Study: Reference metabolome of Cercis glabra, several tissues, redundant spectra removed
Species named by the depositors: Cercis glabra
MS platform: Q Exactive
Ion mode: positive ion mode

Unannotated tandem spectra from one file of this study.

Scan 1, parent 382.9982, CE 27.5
| m/z | rel. int. |
|---|---|
| 56.9656 | 11 |
| 98.9756 | 100 |
| 116.9860 | 86 |
| 134.9964 | 48 |
| 153.0069 | 8 |
| 234.9972 | 6 |
| 258.9970 | 38 |
| 274.9765 | 5 |
| 277.0076 | 91 |
| 292.9865 | 3 |
| 301.0095 | 4 |
| 316.9875 | 4 |
| 317.9882 | 7 |
| 359.9986 | 3 |

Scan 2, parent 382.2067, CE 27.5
| m/z | rel. int. |
|---|---|
| 86.0969 | 100 |
| 132.1017 | 41 |

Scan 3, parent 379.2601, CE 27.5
| m/z | rel. int. |
|---|---|
| 69.0704 | 4 |
| 81.0702 | 4 |
| 91.0548 | 6 |
| 93.0701 | 7 |
| 95.0855 | 8 |
| 107.0860 | 5 |
| 119.0850 | 4 |
| 131.0853 | 5 |
| 159.1160 | 4 |
| 379.2600 | 100 |

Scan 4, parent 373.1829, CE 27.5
| m/z | rel. int. |
|---|---|
| 72.0812 | 1 |
| 85.0290 | 1 |
| 147.0446 | 1 |
| 162.0547 | 1 |
| 177.0540 | 1 |
| 211.1301 | 1 |
| 373.1823 | 100 |

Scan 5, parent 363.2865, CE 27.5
| m/z | rel. int. |
|---|---|
| 55.0550 | 1 |
| 91.0541 | 1 |
| 121.1010 | 1 |
| 151.0746 | 1 |
| 163.1684 | 1 |
| 335.9159 | 1 |
| 363.2862 | 100 |

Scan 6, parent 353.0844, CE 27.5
| m/z | rel. int. |
|---|---|
| 56.9655 | 3 |
| 66.9732 | 1 |
| 84.9603 | 3 |
| 85.0289 | 1 |
| 86.0115 | 1 |
| 89.9812 | 1 |
| 98.9756 | 13 |
| 101.8965 | 1 |
| 110.9750 | 1 |
| 116.9859 | 6 |
| 124.9902 | 1 |
| 130.0492 | 1 |
| 131.0022 | 1 |
| 134.9962 | 3 |
| 143.0017 | 4 |
| 143.0187 | 2 |
| 152.8054 | 1 |
| 157.0170 | 1 |
| 161.0112 | 2 |
| 161.0298 | 1 |
| 162.0756 | 1 |
| 173.0295 | 1 |
| 175.0275 | 1 |
| 177.0619 | 1 |
| 191.0221 | 1 |
| 237.0272 | 1 |
| 245.0493 | 1 |
| 251.0430 | 2 |
| 269.0536 | 6 |
| 277.0580 | 1 |
| 287.0653 | 1 |
| 293.0533 | 2 |
| 311.0640 | 15 |
| 329.0742 | 1 |
| 353.0838 | 100 |

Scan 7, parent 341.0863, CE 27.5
| m/z | rel. int. |
|---|---|
| 179.0335 | 100 |

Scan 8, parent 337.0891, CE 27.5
| m/z | rel. int. |
|---|---|
| 70.0656 | 1 |
| 119.0185 | 2 |
| 185.0288 | 1 |
| 209.2116 | 1 |
| 221.0521 | 1 |
| 295.0869 | 6 |
| 337.0879 | 100 |

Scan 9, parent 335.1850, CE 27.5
| m/z | rel. int. |
|---|---|
| 55.0550 | 35 |
| 67.0550 | 37 |
| 69.0705 | 70 |
| 79.0547 | 41 |
| 81.0703 | 31 |
| 91.0547 | 28 |
| 93.0702 | 36 |
| 95.0856 | 37 |
| 97.0650 | 49 |
| 99.0809 | 19 |
| 105.0702 | 44 |
| 107.0858 | 98 |
| 109.1016 | 30 |
| 119.0856 | 58 |
| 121.1012 | 48 |
| 133.1010 | 48 |
| 135.0803 | 30 |
| 135.1167 | 31 |
| 137.0960 | 22 |
| 145.1011 | 35 |
| 147.1164 | 23 |
| 149.0961 | 20 |
| 159.1165 | 32 |
| 161.0959 | 28 |
| 173.0960 | 20 |
| 173.1325 | 20 |
| 175.1115 | 40 |
| 187.1121 | 20 |
| 189.0543 | 33 |
| 189.1268 | 23 |
| 201.0904 | 36 |
| 203.0701 | 30 |
| 245.1166 | 42 |
| 289.1783 | 21 |
| 307.1900 | 100 |
| 335.1835 | 71 |

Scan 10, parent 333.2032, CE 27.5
| m/z | rel. int. |
|---|---|
| 57.0707 | 3 |
| 67.0550 | 2 |
| 70.0657 | 2 |
| 79.0546 | 3 |
| 81.0704 | 3 |
| 119.0851 | 2 |
| 149.0222 | 2 |
| 193.0488 | 3 |
| 249.8568 | 2 |
| 271.1369 | 3 |
| 333.2028 | 100 |

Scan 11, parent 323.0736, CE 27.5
| m/z | rel. int. |
|---|---|
| 70.0659 | 4 |
| 160.0963 | 7 |
| 171.8333 | 4 |
| 206.1598 | 4 |
| 323.0735 | 100 |

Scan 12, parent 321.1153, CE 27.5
| m/z | rel. int. |
|---|---|
| 84.0811 | 2 |
| 130.0861 | 2 |
| 321.1150 | 100 |

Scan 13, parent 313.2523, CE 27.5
| m/z | rel. int. |
|---|---|
| 55.0550 | 47 |
| 57.0706 | 39 |
| 67.0549 | 37 |
| 69.0705 | 49 |
| 71.0860 | 16 |
| 79.0548 | 37 |
| 81.0704 | 100 |
| 83.0860 | 8 |
| 91.0547 | 35 |
| 93.0702 | 75 |
| 95.0857 | 70 |
| 97.1011 | 9 |
| 98.9754 | 11 |
| 105.0702 | 67 |
| 107.0857 | 42 |
| 109.1012 | 45 |
| 116.9860 | 16 |
| 119.0853 | 55 |
| 121.1014 | 31 |
| 123.1164 | 9 |
| 131.0852 | 16 |
| 133.1015 | 15 |
| 134.9966 | 13 |
| 135.1171 | 11 |
| 145.1011 | 47 |
| 146.8889 | 9 |
| 147.1170 | 16 |
| 157.1010 | 28 |
| 159.1168 | 34 |
| 161.1320 | 15 |
| 171.1168 | 8 |
| 173.1324 | 9 |
| 183.1164 | 10 |
| 187.1473 | 9 |
| 290.9474 | 11 |
| 295.2418 | 42 |

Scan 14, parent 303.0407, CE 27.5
| m/z | rel. int. |
|---|---|
| 98.9756 | 15 |
| 116.9859 | 12 |
| 119.0189 | 12 |
| 134.9962 | 7 |
| 137.0293 | 4 |
| 177.0090 | 20 |
| 178.0099 | 6 |
| 217.0405 | 5 |
| 219.0195 | 35 |
| 220.0206 | 13 |
| 243.0184 | 5 |
| 260.9982 | 3 |
| 261.0296 | 100 |
| 262.0311 | 45 |
| 279.0054 | 7 |

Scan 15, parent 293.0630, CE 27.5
| m/z | rel. int. |
|---|---|
| 56.9655 | 6 |
| 98.9756 | 17 |
| 107.0212 | 4 |
| 116.9862 | 6 |
| 119.0180 | 3 |
| 128.8801 | 3 |
| 131.0010 | 3 |
| 133.9318 | 3 |
| 142.0118 | 3 |
| 143.0018 | 3 |
| 157.0169 | 3 |
| 157.0345 | 5 |
| 160.0215 | 5 |
| 161.0294 | 7 |
| 175.0448 | 5 |
| 183.9960 | 3 |
| 293.0625 | 100 |

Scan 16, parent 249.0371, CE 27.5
| m/z | rel. int. |
|---|---|
| 52.6956 | 5 |
| 53.3147 | 5 |
| 53.3854 | 5 |
| 59.4866 | 5 |
| 60.1095 | 5 |
| 64.3054 | 5 |
| 110.2150 | 7 |
| 113.1820 | 7 |
| 148.5685 | 7 |
| 150.5091 | 7 |
| 161.0296 | 9 |
| 165.6879 | 7 |
| 219.8038 | 6 |
| 249.0367 | 100 |

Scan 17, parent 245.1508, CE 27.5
| m/z | rel. int. |
|---|---|
| 51.9297 | 2 |
| 52.0806 | 2 |
| 52.9127 | 2 |
| 91.0549 | 3 |
| 95.0859 | 3 |
| 102.9687 | 5 |
| 120.9791 | 4 |
| 245.1507 | 100 |

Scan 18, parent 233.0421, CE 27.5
| m/z | rel. int. |
|---|---|
| 112.8537 | 79 |
| 123.0415 | 83 |
| 167.9938 | 70 |
| 233.0428 | 100 |

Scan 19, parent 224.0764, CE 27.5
| m/z | rel. int. |
|---|---|
| 51.2360 | 68 |
| 84.1583 | 99 |
| 164.5347 | 100 |
| 207.8384 | 82 |
| 208.8017 | 86 |

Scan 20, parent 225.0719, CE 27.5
| m/z | rel. int. |
|---|---|
| 101.0085 | 18 |
| 119.0189 | 100 |
| 137.0292 | 33 |
| 142.0347 | 32 |
| 160.0451 | 10 |
| 161.0291 | 10 |
| 179.0396 | 21 |

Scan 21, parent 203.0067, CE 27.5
| m/z | rel. int. |
|---|---|
| 101.0085 | 14 |
| 102.0093 | 8 |
| 119.0189 | 85 |
| 120.0197 | 41 |
| 137.0292 | 35 |
| 138.0303 | 15 |
| 138.9636 | 8 |
| 142.0348 | 7 |
| 143.0360 | 10 |
| 147.9691 | 3 |
| 156.9745 | 100 |
| 160.0452 | 3 |
| 161.0293 | 5 |
| 161.0459 | 5 |
| 161.9797 | 3 |
| 162.0308 | 5 |
| 165.9797 | 7 |
| 174.9849 | 94 |
| 179.0399 | 16 |
| 179.9903 | 71 |
| 180.0410 | 12 |
| 198.0009 | 60 |

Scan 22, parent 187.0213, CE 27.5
| m/z | rel. int. |
|---|---|
| 56.0502 | 4 |
| 57.0342 | 4 |
| 88.0221 | 5 |
| 98.0604 | 3 |
| 98.9845 | 12 |
| 113.0000 | 100 |
| 187.0208 | 36 |

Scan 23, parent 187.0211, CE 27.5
| m/z | rel. int. |
|---|---|
| 56.0502 | 5 |
| 57.0341 | 5 |
| 73.9719 | 4 |
| 82.0657 | 6 |
| 83.0859 | 4 |
| 88.0220 | 10 |
| 98.9843 | 29 |
| 112.9999 | 100 |
| 140.9936 | 7 |
| 187.0211 | 78 |

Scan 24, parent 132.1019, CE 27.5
| m/z | rel. int. |
|---|---|
| 86.0969 | 100 |

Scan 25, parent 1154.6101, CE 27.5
| m/z | rel. int. |
|---|---|
| 95.0860 | 3 |
| 111.0441 | 6 |
| 139.0388 | 100 |
| 151.0389 | 6 |
| 161.0592 | 4 |
| 163.0387 | 23 |
| 173.0593 | 8 |
| 177.0545 | 5 |
| 181.0492 | 4 |
| 184.0730 | 7 |
| 187.0749 | 5 |
| 199.0750 | 5 |
| 205.0491 | 10 |
| 211.0744 | 4 |
| 283.0828 | 4 |
| 301.0914 | 7 |
| 313.2729 | 12 |
| 339.1584 | 4 |
| 421.1627 | 4 |
| 447.1800 | 4 |
| 465.1891 | 4 |
| 627.4255 | 4 |
| 777.4553 | 8 |
| 795.4669 | 7 |
